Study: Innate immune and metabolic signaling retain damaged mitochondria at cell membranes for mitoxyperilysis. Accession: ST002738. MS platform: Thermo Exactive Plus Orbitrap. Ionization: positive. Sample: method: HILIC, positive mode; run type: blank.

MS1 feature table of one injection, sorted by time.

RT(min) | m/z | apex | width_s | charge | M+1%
42.76 | 210.1598 | 4.3e5 | 29 | - | -
42.80 | 224.1753 | 1.4e5 | 20 | - | -
42.80 | 252.2064 | 7.7e4 | 27 | - | -
42.88 | 237.2320 | 1.4e5 | 15 | - | -
42.92 | 223.2164 | 1.9e5 | 15 | - | -
42.92 | 123.0803 | 1.7e5 | 17 | - | -
42.96 | 209.2009 | 6.0e5 | 12 | 1 | 13
42.96 | 163.1871 | 1.6e5 | 63 | - | -
42.96 | 117.1134 | 9.0e4 | 107 | - | -
42.96 | 163.1537 | 7.9e4 | 34 | - | -
43.00 | 721.5041 | 1.2e5 | 34 | 1 | 62
43.00 | 171.1319 | 1.2e5 | 117 | - | -
43.04 | 195.1854 | 1.6e6 | 15 | 1 | 13
43.04 | 529.8893 | 1.2e6 | 169 | - | -
43.04 | 663.4518 | 1.1e5 | 37 | 1 | 51
43.08 | 294.2531 | 1.8e5 | 15 | - | -
43.13 | 181.1697 | 1.7e6 | 15 | 1 | 12
43.17 | 274.2733 | 1.7e6 | 24 | 1 | 16
43.17 | 280.2376 | 1.9e5 | 17 | - | -
43.29 | 266.2220 | 3.4e5 | 15 | 1 | 17
43.29 | 123.0803 | 1.6e5 | 12 | - | -
43.33 | 246.2421 | 8.0e5 | 17 | 1 | 15
43.37 | 223.2165 | 1.1e5 | 22 | - | -
43.41 | 163.0775 | 1.6e5 | 46 | - | -
43.41 | 298.3096 | 8.3e4 | 27 | - | -
43.45 | 242.2837 | 9.4e5 | 15 | 1 | 16
43.45 | 304.2990 | 1.3e5 | 34 | - | -
43.45 | 332.3302 | 1.2e5 | 42 | - | -
43.49 | 209.2009 | 2.1e5 | 20 | - | -
43.49 | 252.2064 | 1.5e5 | 17 | - | -
43.53 | 227.1750 | 9.3e4 | 29 | - | -
43.57 | 163.0786 | 1.4e5 | 42 | - | -
43.57 | 163.1883 | 1.3e5 | 24 | - | -
43.61 | 218.2111 | 3.9e5 | 20 | - | -
43.66 | 195.1854 | 2.3e5 | 20 | - | -
43.70 | 284.3304 | 2.1e5 | 46 | 1 | 21
43.70 | 238.1908 | 1.5e5 | 27 | - | -
43.78 | 530.8901 | 3.8e5 | 171 | - | -
43.78 | 224.1753 | 1.2e5 | 46 | - | -
43.78 | 572.9186 | 7.5e4 | 10 | - | -
43.86 | 181.1697 | 5.1e5 | 22 | 1 | 11
43.94 | 186.1851 | 1.0e5 | 59 | - | -
43.94 | 128.1433 | 8.0e4 | 32 | - | -
44.14 | 167.1540 | 1.0e6 | 29 | 1 | 10
44.14 | 186.2215 | 8.5e4 | 24 | - | -
44.27 | 163.0779 | 1.5e5 | 42 | - | -
44.43 | 72.0682 | 1.4e5 | 12 | - | -
44.43 | 137.0959 | 7.7e4 | 24 | - | -
44.55 | 163.1883 | 1.3e5 | 22 | - | -
